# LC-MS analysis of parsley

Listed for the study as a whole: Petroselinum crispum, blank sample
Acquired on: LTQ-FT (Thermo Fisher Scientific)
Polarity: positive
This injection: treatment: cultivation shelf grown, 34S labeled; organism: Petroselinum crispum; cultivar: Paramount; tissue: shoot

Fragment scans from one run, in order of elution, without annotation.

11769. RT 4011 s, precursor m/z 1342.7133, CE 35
1010.6016 13
1076.4749 26
1187.5317 33
1237.8325 49
1298.0057 26
1298.8658 8
1317.9280 100

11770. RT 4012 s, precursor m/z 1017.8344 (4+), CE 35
765.7650 18
778.0013 23
878.8049 49
957.7186 19
970.8246 75
972.1707 31
980.6985 22
987.9629 22
996.0928 36
1000.3837 100
1001.2467 55
1063.5436 65
1120.1326 20
1154.7286 26
1155.8466 46
1183.3379 27
1247.9485 19
1268.7393 41

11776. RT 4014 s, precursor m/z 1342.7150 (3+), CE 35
930.9568 18
1025.4680 21
1026.5671 26
1054.5342 19
1078.4257 60
1082.0465 53
1138.7369 18
1185.4955 19
1204.4739 43
1421.1675 100
1477.5166 24
1499.0687 23
1499.9078 22
1609.9286 44
1611.5411 20
1618.4081 21
1619.1605 22
1798.1134 20

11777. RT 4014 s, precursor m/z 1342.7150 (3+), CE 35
443.4002 36
579.5746 9
624.1292 16
891.8228 25
1127.6523 11
1172.6268 44
1173.5621 23
1314.2035 28
1318.9180 43
1404.7056 35
1421.3633 44
1562.0543 19
1608.8424 32
1618.9510 100
1620.9265 18
1698.2153 44
1898.0160 39
1916.0427 49

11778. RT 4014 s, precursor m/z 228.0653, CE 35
136.0965 9
144.0724 10
164.1822 11
170.1625 7
172.1485 11
181.9454 10
183.9903 10
186.0410 10
186.9921 100
191.8821 9
200.1742 26
205.0414 8
207.2458 7
208.1857 14
210.0119 38
211.1123 22
213.0224 7
216.9680 18

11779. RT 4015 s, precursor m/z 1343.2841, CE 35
542.6259 100
625.5244 73
642.6248 79
726.3514 82
739.2408 59
762.4774 51
789.1611 62
951.5818 93
1026.3126 35
1039.8085 91
1082.6403 63
1106.5675 41
1128.9441 36
1185.8958 51
1241.9059 48
1293.6013 54
1317.1619 47
1320.6826 77

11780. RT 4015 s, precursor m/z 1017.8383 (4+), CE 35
765.6018 9
878.8685 34
914.2550 12
971.1478 21
972.0439 10
973.0291 15
983.3156 10
997.9136 11
1000.6482 100
1001.4995 31
1063.7351 11
1155.8242 41
1183.2788 15
1211.6796 9
1268.5779 18
1282.4725 12
1297.2770 15
1529.6018 10

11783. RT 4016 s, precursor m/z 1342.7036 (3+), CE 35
642.4962 30
895.4714 24
1014.8698 42
1167.5109 30
1298.9009 15
1370.5264 39
1372.1415 56
1392.6123 27
1478.3131 99
1561.3270 36
1610.0266 10
1619.2990 100
1749.4558 54
1823.2034 12
1944.4520 10

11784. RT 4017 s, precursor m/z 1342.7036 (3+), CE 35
526.8427 13
561.8417 16
771.1589 14
969.9949 16
999.0253 19
1019.9053 11
1063.6631 11
1123.3145 27
1216.1406 52
1244.0679 12
1247.0159 25
1267.4740 20
1499.0166 39
1565.7926 25
1609.9705 100
1611.2194 20
1619.4246 94
1640.3198 54

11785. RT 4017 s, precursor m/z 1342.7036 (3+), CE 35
743.9684 44
835.8748 19
1036.5115 21
1045.7609 25
1065.0519 19
1078.5591 32
1162.4241 44
1284.0562 77
1324.8486 58
1421.4613 40
1438.4711 41
1477.4193 80
1478.1805 95
1610.1377 88
1619.4026 100
1620.3268 61
1782.4384 26
1930.9740 24

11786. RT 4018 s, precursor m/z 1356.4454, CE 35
570.3389 13
1154.9199 8
1183.1639 7
1183.8242 7
1192.3982 11
1198.2397 100
1198.9084 12
1218.8671 11
1232.0270 44
1247.5304 71
1269.6589 10
1297.3271 12
1303.1846 8
1304.1294 13
1333.8445 9
1335.3285 6
1337.6682 7
1338.4724 11

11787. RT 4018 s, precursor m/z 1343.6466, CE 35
510.0651 12
677.1694 22
771.5130 18
789.0417 12
947.9128 29
980.4253 14
1054.3987 23
1080.3767 46
1135.0670 22
1186.4009 30
1211.3186 72
1217.7866 39
1222.9557 13
1287.7749 9
1292.8036 15
1320.9343 48
1324.8298 100
1326.8040 29

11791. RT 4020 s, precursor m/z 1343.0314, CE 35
624.1498 62
626.6272 14
642.0548 70
740.6298 30
772.6202 11
789.5350 12
1028.8966 29
1149.2373 75
1191.1815 19
1293.9821 81
1298.0598 100

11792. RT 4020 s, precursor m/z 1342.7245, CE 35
668.5013 20
772.3450 66
903.7764 33
1028.7571 35
1030.2382 26
1046.3080 100
1297.3818 17

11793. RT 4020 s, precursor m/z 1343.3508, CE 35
396.8773 47
625.2985 52
745.5461 35
789.0231 40
866.2075 68
1054.4614 69
1055.1245 84
1057.0553 78
1073.3864 39
1222.9995 24
1241.2273 35
1258.7976 46
1271.5380 47
1284.7454 39
1285.6769 26
1307.5861 74
1310.3641 17
1318.2266 100

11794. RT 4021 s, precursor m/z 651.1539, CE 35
271.0792 100
433.1834 5
475.1492 3
519.2635 58
565.1797 7

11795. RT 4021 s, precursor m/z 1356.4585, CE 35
570.5911 8
1146.5940 4
1155.0861 8
1183.4570 11
1189.7715 5
1192.5194 10
1198.2666 100
1199.2078 6
1219.0271 14
1231.9587 38
1247.3236 44
1247.9336 23
1263.5117 4
1297.5479 7
1303.4180 8
1304.2205 14
1333.6221 5
1338.1251 10

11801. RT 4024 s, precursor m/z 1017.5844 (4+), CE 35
878.5798 11
953.7739 11
957.6025 26
970.7264 22
979.6024 12
982.8381 16
987.4207 13
989.2292 11
992.3589 14
996.2350 24
1000.0220 62
1000.7949 100
1001.5027 18
1002.3231 11
1155.4570 26
1212.1367 16
1280.1794 11
1408.4115 10

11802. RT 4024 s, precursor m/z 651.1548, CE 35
271.1524 100
433.2275 6
475.2495 4
519.1924 59
565.1599 6

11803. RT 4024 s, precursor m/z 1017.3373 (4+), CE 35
703.5402 10
818.3871 10
855.9281 14
952.6007 10
966.2872 19
970.7205 13
983.1311 22
985.7998 16
987.6538 30
988.5273 10
996.6486 25
998.7031 10
1000.3550 100
1001.1641 65
1140.8478 11
1149.2666 13
1210.7761 14
1283.2061 10

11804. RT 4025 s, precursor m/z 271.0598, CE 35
109.0039 4
119.0516 15
120.8870 12
145.0544 5
152.9137 90
154.0341 7
193.0303 5
203.1368 13
203.7610 7
211.0743 11
225.1039 13
228.9773 23
230.1315 6
243.0890 18
253.2269 100
255.0800 4
256.2573 7
262.3099 5

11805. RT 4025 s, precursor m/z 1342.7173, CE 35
654.4192 80
788.5256 11
868.3398 17
991.8990 14
1180.7769 21
1185.5739 26
1192.2153 59
1244.9592 21
1323.4374 100
1325.0876 36

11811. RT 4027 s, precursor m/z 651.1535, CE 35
271.0627 100
433.1015 5
475.1605 4
519.1132 67
565.0934 3

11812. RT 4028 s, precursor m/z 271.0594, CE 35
77.0012 4
119.0193 8
121.1363 11
128.0343 4
144.9767 9
153.0316 94
193.0760 6
197.1256 4
203.0585 16
214.1445 5
215.1204 6
225.0799 19
229.1016 25
230.0597 12
235.1194 7
240.1459 5
243.1436 11
253.1840 100

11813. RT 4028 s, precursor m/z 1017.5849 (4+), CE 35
879.5969 21
962.4276 29
970.7529 37
979.8054 28
983.1521 63
984.0653 26
987.5265 35
990.4360 23
992.2777 23
999.6033 41
1000.2080 49
1000.8104 100
1063.6926 36
1119.8925 29
1125.4486 22
1156.1461 49
1268.6785 32
1357.0944 21

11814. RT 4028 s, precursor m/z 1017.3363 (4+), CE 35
816.7487 9
852.8938 9
857.0104 9
915.6868 9
918.8218 8
943.7218 10
972.2745 17
976.5172 15
978.9216 44
987.7473 14
1000.5134 100
1001.4991 13
1002.1074 11
1091.4524 9
1135.6448 12
1231.3022 10
1344.3304 13
1530.2545 11

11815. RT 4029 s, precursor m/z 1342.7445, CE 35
410.1035 68
624.5658 19
767.8652 43
951.7620 17
962.3217 14
1004.8445 61
1047.7556 22
1063.5574 96
1073.2695 16
1123.8779 34
1133.6228 28
1216.3525 100

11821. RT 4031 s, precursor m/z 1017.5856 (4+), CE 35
855.4885 18
878.4812 20
914.8187 20
957.5178 18
970.7380 62
972.4269 27
983.7452 31
988.3302 25
997.1652 24
999.3080 18
999.9241 35
1000.6603 100
1063.7317 23
1109.4683 12
1155.9746 24
1214.4523 13
1247.3936 23
1408.3053 23

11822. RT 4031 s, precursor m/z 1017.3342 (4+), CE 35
622.4338 15
766.9185 12
887.5693 13
931.5847 14
962.0651 14
971.4968 32
972.6658 16
983.4014 48
985.8823 12
996.8784 18
998.6036 27
999.9478 47
1000.8215 100
1001.5837 21
1155.3718 22
1268.6069 21
1309.2198 15
1662.2819 13

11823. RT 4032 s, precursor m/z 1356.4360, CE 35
570.4944 9
1033.7086 4
1154.8887 7
1183.3289 14
1183.9456 6
1192.1477 7
1198.2783 100
1218.6782 7
1219.4712 9
1231.9662 30
1242.2571 3
1247.5327 65
1269.6523 4
1297.2388 8
1303.6709 9
1304.3926 5
1338.5056 6
1339.3699 5

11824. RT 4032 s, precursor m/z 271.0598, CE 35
121.0334 4
136.9171 3
145.0233 6
147.0806 3
152.9419 47
153.9853 4
156.9680 5
163.1263 4
173.0470 4
203.0444 19
211.1405 6
213.0191 4
224.9472 10
229.1231 19
230.0333 4
243.1804 14
253.1105 100
256.0916 3

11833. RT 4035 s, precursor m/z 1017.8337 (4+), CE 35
765.6655 22
777.8922 22
850.9083 20
878.6941 72
879.4647 16
908.0006 28
970.8694 69
972.5267 16
1000.5463 27
1063.7896 100
1077.0876 15
1120.3477 24
1155.0527 44
1155.8405 64
1183.2400 16
1183.8954 14
1247.7167 52
1268.7275 58

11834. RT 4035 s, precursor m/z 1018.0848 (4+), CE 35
765.5854 33
777.8864 19
851.5682 23
878.9062 100
879.8907 23
914.2836 28
957.8107 21
970.5624 38
971.2217 76
998.4907 24
1063.8323 85
1077.0125 20
1120.4097 42
1154.8668 24
1155.9144 91
1183.4351 44
1247.5793 42
1269.0294 67

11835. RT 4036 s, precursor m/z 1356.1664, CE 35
570.4374 16
735.6471 6
1081.6196 3
1183.1893 7
1183.8271 5
1192.4985 9
1198.1343 100
1200.4049 3
1218.6663 5
1225.9359 7
1231.8093 43
1235.5730 4
1247.4742 61
1297.0664 12
1303.8269 32
1311.7661 5
1334.8990 6
1338.2909 16

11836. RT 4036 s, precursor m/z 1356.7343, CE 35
570.6060 6
1033.5430 3
1146.5610 4
1155.1875 7
1183.6421 16
1189.6982 3
1192.5286 6
1197.7277 4
1198.4724 100
1219.0229 13
1226.2449 4
1232.0753 25
1247.7026 58
1270.0636 6
1297.7422 4
1303.8367 9
1304.5365 8
1338.1561 6

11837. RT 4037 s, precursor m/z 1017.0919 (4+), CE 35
461.1127 19
565.5035 18
721.4150 17
754.1661 26
892.9624 48
970.1340 19
988.3635 27
991.7277 29
999.5369 26
1000.2456 100
1001.0569 81
1092.8856 27
1164.3950 21
1175.5200 20
1354.1239 22
1399.0963 18
1409.4238 18
1652.8370 30

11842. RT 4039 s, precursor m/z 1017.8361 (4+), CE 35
765.7219 35
850.9039 14
878.7340 80
914.5754 12
957.2034 20
957.9927 12
970.8412 69
992.8385 19
999.3000 21
1000.6841 53
1063.6787 67
1120.4490 24
1154.8087 20
1155.8257 100
1183.5825 34
1218.9043 18
1247.3163 35
1269.0387 29

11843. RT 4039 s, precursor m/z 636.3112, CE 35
211.0969 11
274.1108 3
305.1813 3
315.2186 6
327.2477 3
361.1596 81
387.3427 7
404.1572 21
415.1561 6
451.2797 3
490.3087 15
507.1883 100
561.4501 7
591.5406 3
617.4492 4
618.3958 9
619.3121 4

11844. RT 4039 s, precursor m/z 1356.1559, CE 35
570.5339 5
1033.5833 11
1146.8004 5
1155.0416 5
1172.6376 4
1183.3799 20
1198.2303 100
1218.9548 12
1231.8995 28
1232.9600 6
1247.3580 58
1263.6504 10
1288.4963 9
1291.4858 4
1303.7584 19
1304.4637 5
1337.6350 4
1338.4263 12

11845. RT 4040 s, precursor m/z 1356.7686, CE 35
570.5125 9
1154.9661 8
1183.4177 9
1184.1793 5
1192.3254 7
1193.0511 5
1198.4777 100
1218.8853 9
1232.1550 24
1247.2878 29
1247.9755 34
1248.7815 5
1297.2014 6
1297.8523 5
1303.7969 17
1304.5709 9
1338.0461 5
1338.6694 5

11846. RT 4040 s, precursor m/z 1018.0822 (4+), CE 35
765.6440 37
851.0820 18
878.5736 70
879.2349 46
880.0226 33
914.2354 33
970.6073 42
971.2793 47
999.4597 14
1054.7493 13
1063.6953 52
1120.3661 53
1155.1257 44
1155.9418 100
1183.9395 15
1247.5571 45
1248.2858 17
1268.6919 33

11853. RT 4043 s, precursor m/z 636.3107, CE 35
211.1052 11
237.1479 3
274.2205 4
315.2234 8
361.2651 65
387.3773 8
404.2407 23
439.1802 4
490.3414 9
507.2380 100
561.3659 10
617.1226 4
618.2988 7

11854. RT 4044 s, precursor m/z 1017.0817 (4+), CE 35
737.0410 12
765.5470 21
777.8539 13
878.7743 73
914.2020 34
970.8729 100
999.3523 16
1000.8015 14
1063.6539 49
1064.2942 18
1119.9609 13
1155.3518 45
1156.0530 34
1183.3516 24
1184.0166 16
1212.2091 13
1247.5408 29
1269.0452 22

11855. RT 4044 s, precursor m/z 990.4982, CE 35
663.4609 6
680.6027 4
681.5353 51
699.4898 11
753.4856 3
810.4036 11
827.7317 13
828.5146 100
843.5695 8
861.4701 8
972.5881 5

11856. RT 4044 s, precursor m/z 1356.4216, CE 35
570.4906 13
1146.6429 4
1183.4325 18
1189.7426 4
1192.3265 6
1198.2953 100
1199.6387 3
1219.0106 13
1225.9886 4
1231.9379 29
1247.6356 49
1269.7391 5
1297.5201 10
1302.8142 5
1303.8326 13
1304.4736 8
1335.5084 3
1338.6725 6

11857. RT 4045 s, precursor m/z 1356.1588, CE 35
570.5013 14
1154.9146 11
1183.2737 29
1192.2867 10
1198.1201 100
1199.0483 6
1199.8748 6
1218.7073 17
1225.9839 6
1231.9154 24
1247.4290 74
1269.4452 4
1291.3136 4
1303.3551 11
1304.0192 14
1310.5851 4
1337.6652 12
1338.5999 6

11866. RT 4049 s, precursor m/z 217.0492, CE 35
161.0540 5
173.0683 18
185.0549 35
188.9775 20
202.0551 100

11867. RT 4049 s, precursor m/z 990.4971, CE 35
663.5377 6
680.8751 7
681.4799 54
699.4979 13
810.5657 15
827.9478 24
828.5792 100
843.4086 8
861.5151 7
915.4883 4
972.3928 7

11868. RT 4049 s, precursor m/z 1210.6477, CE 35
472.3455 53
597.5925 64
674.2937 21
850.0137 35
867.5077 51
885.2385 93
914.4847 15
951.2119 41
968.0059 28
974.6678 82
1047.3240 100
1048.1508 49
1048.8846 16
1130.2910 30
1145.9490 91
1150.4767 19
1163.3082 74
1193.8364 31

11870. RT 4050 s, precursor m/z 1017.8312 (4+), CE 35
701.5900 14
765.6246 28
777.8895 19
815.5566 22
851.0557 19
878.8838 91
914.4857 19
970.9648 80
999.8717 15
1063.6586 90
1076.9750 18
1154.8223 19
1155.7544 100
1183.5570 44
1212.1470 18
1247.4717 49
1268.7202 32
1269.4875 24

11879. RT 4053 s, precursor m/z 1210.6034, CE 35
442.2614 61
583.1268 65
815.3984 53
842.3905 71
862.4354 53
867.3130 48
885.5370 61
1029.6648 53
1037.7408 47
1046.0408 40
1047.2837 89
1048.2764 52
1052.3835 39
1053.7468 100
1155.6938 49
1166.2185 60
1191.7719 86
1193.8640 54

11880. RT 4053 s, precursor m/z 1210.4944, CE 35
654.9086 67
810.1403 47
811.3220 31
867.7755 21
885.5802 81
976.9752 17
1029.2568 20
1046.8524 20
1047.5677 100
1079.1448 25
1085.3882 44
1095.5432 17
1109.3516 27
1155.5149 18
1173.7371 23
1191.5701 18
1192.4785 20
1193.5554 23

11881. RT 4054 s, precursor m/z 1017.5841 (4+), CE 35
554.6609 23
777.7927 26
815.5646 32
851.0739 25
878.6008 59
879.4087 43
914.1550 54
958.9138 25
970.5570 70
998.5540 46
999.8335 48
1076.7897 45
1111.5557 43
1120.0952 28
1155.5690 100
1212.7114 23
1247.3617 57
1268.6976 70

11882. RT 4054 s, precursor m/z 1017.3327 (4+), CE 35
854.3247 22
881.5262 23
888.3663 28
929.5073 25
956.8768 42
967.7800 75
972.7638 52
983.5049 26
988.6707 23
993.0681 62
998.6509 100
1000.8060 29
1111.1854 27
1132.2247 41
1214.1216 29
1247.6096 23
1388.8922 32
1499.5736 34

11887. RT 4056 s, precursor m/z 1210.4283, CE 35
410.3063 6
496.3859 20
581.9166 8
722.2004 9
813.5073 10
885.4827 25
943.7518 8
948.5499 8
975.7870 11
994.3611 6
1029.6177 18
1047.4478 100
1054.9438 8
1149.6970 5
1165.5967 6
1187.1392 15
1191.7325 10
1194.0804 8

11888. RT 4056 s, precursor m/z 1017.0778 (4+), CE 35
765.4982 30
825.7228 25
878.7195 65
879.5167 27
893.3297 22
910.3986 28
957.3193 27
969.6044 22
970.8534 100
971.6766 49
985.1272 28
998.6183 24
1054.7297 25
1063.5291 54
1120.2360 40
1154.7456 60
1155.5800 88
1247.5150 24

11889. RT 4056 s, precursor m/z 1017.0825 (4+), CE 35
707.6108 52
765.6937 36
871.6477 49
878.4751 45
927.6780 35
953.5497 43
970.5071 55
972.5525 36
989.9827 81
993.4219 35
995.1173 53
995.9429 70
998.3574 59
999.3313 37
1000.3929 60
1082.3550 69
1150.6613 49
1155.6837 100

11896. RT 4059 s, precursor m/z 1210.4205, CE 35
535.1663 35
576.5148 30
740.1407 37
755.3970 28
758.3175 15
800.7056 15
913.5775 11
957.3721 31
965.3669 13
1047.3590 100
1048.7424 25
1083.9048 93
1148.4851 18
1155.2183 10
1167.0234 100
1184.9319 9
1191.8818 44
1192.8787 83

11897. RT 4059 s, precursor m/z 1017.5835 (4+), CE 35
765.4943 31
878.6726 64
879.2764 18
914.2957 34
957.3994 23
963.4180 17
967.1162 26
970.8007 67
972.3940 17
981.9509 38
998.0715 38
999.2742 29
1000.8896 24
1063.5598 50
1119.9480 39
1155.6833 100
1212.1277 49
1247.3389 24

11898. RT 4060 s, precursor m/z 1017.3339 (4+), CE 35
509.2652 28
523.3110 34
655.4004 29
786.8008 33
851.1906 28
854.4585 69
918.6931 45
932.2435 35
970.4978 63
992.6847 92
999.6565 73
1000.2849 48
1063.6981 100
1076.5715 68
1120.1285 35
1413.8522 30
1487.2473 30
1529.5707 35
